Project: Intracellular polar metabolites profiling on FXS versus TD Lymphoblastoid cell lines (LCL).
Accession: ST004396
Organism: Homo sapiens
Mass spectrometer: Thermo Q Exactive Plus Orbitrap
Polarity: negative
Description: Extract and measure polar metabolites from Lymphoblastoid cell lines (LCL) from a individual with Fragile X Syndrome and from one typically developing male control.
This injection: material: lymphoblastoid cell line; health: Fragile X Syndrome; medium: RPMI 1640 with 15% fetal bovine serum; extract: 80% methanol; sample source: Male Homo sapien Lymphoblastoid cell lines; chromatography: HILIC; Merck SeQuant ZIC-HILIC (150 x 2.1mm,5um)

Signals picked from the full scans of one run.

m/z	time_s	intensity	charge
134.893	463	7.4e5	-
136.862	463	4.1e5	-
169.833	465	1.1e6	-
167.836	465	8.7e5	-
171.831	465	5.6e5	-
197.807	466	9.7e5	-
195.810	466	7.6e5	-
199.804	466	5.1e5	-
122.024	467	2.6e7	-
84.008	467	6.5e5	-
121.028	467	6.4e5	1
75.007	467	5.2e5	-
87.007	467	4.5e5	-
118.050	469	1.4e6	1
128.034	469	1.1e6	-
88.039	469	5.6e5	-
123.044	470	9.3e5	-
84.008	472	6.0e5	-
94.979	473	1.8e6	-
131.035	473	4.4e5	-
89.023	475	6.6e6	-
157.122	475	5.3e6	-
88.039	475	4.4e6	-
130.050	475	4.4e6	1
123.027	475	1.6e6	-
154.061	475	6.0e5	1
165.039	475	4.5e5	-
318.096	475	4.7e5	-
123.044	476	9.3e5	-
121.028	476	6.8e5	1
171.005	476	6.0e5	-
88.039	479	5.7e6	1
89.023	479	5.1e6	-
123.027	479	1.6e6	-
93.033	479	1.0e6	-
84.008	479	7.0e5	-
91.029	482	5.4e5	-
346.056	482	9.1e5	1
157.122	483	5.8e6	-
133.051	483	5.1e5	-
122.035	483	4.4e5	-
186.078	483	4.2e5	-
168.042	483	4.1e5	-
94.979	485	2.0e6	-
131.035	487	7.1e5	-
91.029	487	4.5e5	-
126.002	489	2.2e6	-
129.091	489	1.2e6	-
195.050	489	1.2e6	1
115.002	489	5.4e5	-
121.028	490	2.4e6	-
662.103	490	1.1e6	1
540.054	491	1.6e6	1
145.061	492	2.3e7	1
165.018	492	6.1e6	1
218.067	492	3.0e6	1
88.039	492	1.2e6	-
127.050	492	1.2e6	-
108.011	492	4.5e5	-
79.956	493	7.9e5	-
121.040	493	7.4e5	-
114.055	493	5.2e5	-
124.006	495	5.6e7	1
157.122	495	5.7e6	-
89.023	495	4.3e6	-
249.022	495	2.4e6	1
143.107	495	5.3e5	1
91.029	495	5.1e5	-
125.006	495	4.5e5	-
106.040	496	5.4e6	-
107.035	496	3.1e6	-
132.056	496	1.5e6	-
109.039	496	1.3e6	-
145.051	496	1.3e6	-
129.091	496	1.2e6	-
123.044	496	1.0e6	-
163.062	496	6.3e5	-
122.035	496	6.2e5	-
148.050	496	5.7e5	-
118.040	496	5.4e5	-
121.051	496	5.2e5	-
131.035	496	4.9e5	-
271.004	499	8.6e5	-
131.045	500	7.5e6	1
466.124	500	2.4e6	1
93.033	500	1.2e6	-
88.039	500	1.1e6	-
83.024	500	9.4e5	-
121.028	500	9.3e5	-
113.034	500	8.7e5	1
84.008	500	6.7e5	-
114.018	500	6.0e5	-
91.029	500	5.2e5	-
82.028	500	4.4e5	-
94.979	502	2.2e6	-
161.045	502	1.9e6	1
157.122	503	5.9e6	-
188.056	503	2.6e6	1
88.039	505	1.1e6	-
123.044	505	1.0e6	-
132.867	505	8.0e5	-
431.091	505	1.7e6	1
157.122	509	5.8e6	-
94.979	509	2.2e6	-
129.091	509	1.3e6	-
328.059	510	4.9e5	1
613.161	510	4.3e5	1
306.077	512	4.2e7	1
272.089	513	5.6e5	-
104.034	515	7.5e5	-
146.037	515	6.3e5	-
131.035	515	4.4e5	-
132.029	516	4.8e5	-
107.035	517	3.3e6	1
74.023	517	2.2e6	1
93.033	517	1.1e6	-
122.035	517	5.7e5	-
145.061	517	5.5e5	-
91.029	517	5.5e5	-
146.045	519	1.5e8	1
128.034	519	2.2e7	1
102.055	519	1.0e7	1
106.040	519	5.0e6	1
94.979	519	2.7e6	-
214.048	519	1.6e6	1
123.027	519	1.4e6	-
145.051	519	1.3e6	1
129.091	519	1.3e6	-
132.056	519	1.1e6	-
131.035	519	7.4e5	-
134.035	519	6.0e5	-
315.081	519	5.8e5	1
147.042	519	5.8e5	-
163.062	519	5.0e5	-
118.040	519	5.0e5	-
157.051	519	5.0e5	-
168.027	519	5.0e5	-
114.055	519	4.8e5	-
133.051	519	4.3e5	-
171.067	519	4.2e5	-
120.055	519	4.2e5	-
83.024	520	1.1e6	-
84.008	520	6.1e5	-
329.112	520	5.2e5	-
174.040	522	2.1e6	1
78.958	522	1.4e6	-
96.968	523	7.2e6	-
228.064	523	1.1e6	1
168.042	523	9.2e5	-
121.028	523	7.0e5	-
101.023	523	4.4e5	-
244.059	523	3.2e6	1
182.058	524	2.6e6	1
122.984	524	4.3e5	-
132.029	527	3.5e7	1
88.039	527	3.2e6	1
129.091	527	1.3e6	-
115.002	527	5.8e5	-
157.122	529	6.1e6	-
107.035	529	2.5e6	-
123.044	529	1.0e6	-
148.051	529	6.0e5	-
122.035	529	5.6e5	-
131.035	529	4.8e5	1
118.040	529	4.6e5	-
426.023	536	1.8e6	1
89.023	539	3.1e6	-
129.091	542	1.3e6	-
84.008	542	5.6e5	-
157.122	543	6.2e6	-
133.013	543	1.1e6	1
83.024	543	8.0e5	-
606.075	545	1.1e7	1
147.029	546	6.6e6	1
117.018	546	1.7e6	1
129.018	546	1.1e6	1
88.039	546	6.2e5	-
73.028	546	4.8e5	-
302.534	546	6.1e5	2
107.035	547	2.5e6	-
168.990	547	1.1e6	-
202.072	547	8.2e5	1
131.035	547	6.9e5	-
157.051	547	4.4e5	-
338.989	548	8.5e5	1
121.028	549	6.9e5	1
101.023	556	2.4e6	-
121.028	556	6.0e5	-
94.979	558	1.9e6	-
107.035	558	1.4e6	-
145.013	559	5.8e6	1
78.958	559	9.6e5	-
229.012	561	7.1e5	1
140.011	562	5.6e5	-
73.028	562	4.4e5	-
98.972	563	7.3e5	-
157.122	565	6.6e6	-
106.040	565	5.3e6	1
107.035	565	2.7e6	-
158.924	565	1.2e6	-
121.051	565	5.7e5	-
131.035	565	5.4e5	-
92.024	565	5.1e5	-
136.050	565	4.7e5	-
82.028	565	4.6e5	-
133.051	565	4.5e5	-
121.039	565	4.5e5	-
194.938	566	4.6e5	-
512.823	567	1.2e6	1
78.958	568	3.5e7	-
414.846	568	2.9e6	1
128.034	568	2.3e6	-
115.002	568	6.5e5	-
334.880	568	6.1e5	-
132.029	568	5.2e5	-
132.945	568	4.7e5	-
103.002	568	4.1e5	-
96.968	569	1.5e8	1
194.946	569	6.7e7	-
176.935	569	3.5e7	1
145.051	569	1.8e6	-
196.950	569	1.1e6	-
148.051	569	6.9e5	-
122.035	569	6.4e5	-
314.906	569	6.3e5	-
171.067	569	6.1e5	-
216.928	569	5.9e5	-
390.901	569	5.8e5	-
118.040	569	4.8e5	-
186.078	569	4.5e5	-
108.019	569	4.2e5	-
159.067	569	4.1e5	-
292.924	569	7.1e6	-
357.000	571	5.3e5	1
107.035	572	2.3e6	-
259.022	572	1.7e6	1
109.039	572	1.7e6	-
93.033	572	1.2e6	-
134.046	572	7.6e5	-
333.059	572	6.2e5	1
135.017	572	4.2e5	-
83.024	574	1.3e6	-
123.044	574	1.1e6	-
158.126	574	7.2e5	-
84.008	574	6.8e5	-
131.035	574	6.0e5	-
78.958	575	2.7e7	-
134.016	575	4.7e6	-
96.968	576	9.0e7	-
143.107	576	5.8e5	-
71.012	576	5.7e5	-
133.013	578	1.1e8	-
115.002	578	9.3e6	1
89.023	578	3.8e6	-
135.017	578	1.3e6	1
230.991	578	4.4e5	-
275.022	578	1.4e6	-
78.958	579	1.4e7	-
179.055	579	1.3e7	1
168.990	579	2.7e6	1
129.091	579	1.4e6	-
225.061	579	9.6e5	1
121.028	579	8.2e5	-
161.045	579	5.9e5	-
266.968	579	4.5e5	-
133.017	581	6.9e5	-
133.008	581	6.8e5	-
128.034	585	1.4e6	-
96.968	586	3.5e7	-
78.958	586	8.0e6	-
129.091	588	1.4e6	-
123.027	588	9.7e5	-
121.028	588	7.3e5	-
505.989	588	1.6e7	1
625.933	588	4.8e5	1
527.958	589	2.6e6	1
263.475	589	1.2e6	2
426.022	589	7.4e5	1
545.969	589	5.7e5	1
131.035	589	4.4e5	-
91.029	589	4.2e5	-
78.958	591	6.0e6	-
565.048	597	8.4e6	1
134.046	597	3.5e6	1
402.995	597	2.7e6	1
94.979	597	1.1e6	-
84.008	597	5.6e5	-
88.039	597	4.9e5	-
73.028	597	4.2e5	-
123.027	598	9.2e5	-
131.035	598	4.9e5	-
91.029	598	4.3e5	-
157.122	601	6.4e6	-
143.107	601	5.1e5	-
78.958	602	3.7e6	-
109.039	604	1.2e6	-
94.979	604	1.2e6	-
121.028	604	6.9e5	-
106.040	605	3.9e6	-
107.035	605	2.5e6	1
132.055	605	1.2e6	-
145.051	605	1.2e6	-
128.034	605	1.0e6	-
83.024	605	8.1e5	-
131.035	605	5.9e5	-
148.050	605	5.4e5	-
96.959	605	5.3e5	-
122.035	605	4.8e5	-
136.050	605	4.5e5	-
134.035	605	4.3e5	-
91.029	605	4.2e5	-
93.033	608	1.0e6	-
175.035	608	5.7e5	-
94.979	610	1.1e6	-
113.023	610	4.4e5	-
145.051	613	1.1e6	1
131.035	613	5.9e5	-
91.029	613	4.4e5	-
96.968	615	1.0e7	-
78.958	615	2.4e6	-
184.985	615	2.2e6	1
143.107	618	5.0e5	-
148.050	620	5.3e5	1
109.039	621	1.2e6	1
91.029	621	5.1e5	-
131.035	621	5.1e5	-
163.061	621	4.9e5	-
157.122	623	5.9e6	-
133.013	623	1.8e6	-
149.008	623	1.3e6	1
123.027	624	8.7e5	-
128.034	624	8.0e5	-
143.107	624	5.3e5	-
94.979	626	1.3e6	-
168.980	631	7.4e5	1
93.033	633	1.0e6	-
157.122	634	5.8e6	-
128.034	634	6.7e5	-
166.974	640	9.4e5	-
96.968	642	5.7e6	-
88.987	642	1.3e6	1
128.034	642	6.5e5	-
143.107	642	5.1e5	-
611.145	646	2.2e6	1
305.069	646	6.4e5	2
96.959	648	7.7e6	-
123.027	648	7.0e5	1
194.936	649	5.5e5	-
143.107	649	5.0e5	-
128.034	650	7.3e5	-
482.961	651	4.1e6	1
504.930	651	8.2e5	1
251.962	652	4.2e5	2
157.122	653	6.3e6	-
194.927	653	5.1e6	-
98.954	653	6.4e5	-
196.922	655	4.3e5	-
88.039	655	4.3e5	-
93.033	658	1.0e6	-
85.028	658	4.3e5	1
96.968	662	4.3e6	-
173.008	662	2.1e6	1
129.018	662	9.9e5	1
93.033	665	1.1e6	-
338.989	666	1.9e6	1
111.007	666	1.6e6	1
191.019	668	2.4e7	1
109.039	668	8.6e5	-
123.027	668	7.6e5	-
143.107	669	5.3e5	-
88.039	669	4.7e5	-
481.977	670	1.0e6	1
157.122	671	6.5e6	-
89.023	671	2.2e6	-
123.044	671	1.1e6	-
128.034	671	6.9e5	-
83.024	677	5.6e5	-
88.039	680	4.3e5	-
78.958	681	7.6e5	-
134.046	682	4.2e5	-
143.107	687	5.0e5	-
157.122	688	5.9e6	-
93.033	688	1.0e6	-
134.046	693	4.2e5	-
96.968	694	3.3e6	-
93.033	694	1.1e6	-
78.958	694	7.0e5	-
143.107	699	4.7e5	-
78.958	703	6.5e5	-
109.039	706	1.0e6	-
132.055	706	9.8e5	-
83.024	706	5.6e5	-
143.107	706	4.9e5	-
131.035	706	4.8e5	-
521.984	709	7.3e5	1
123.027	715	5.5e5	1
143.107	715	4.9e5	-
93.033	716	9.9e5	-
128.034	716	4.9e5	-
78.958	719	5.3e5	-
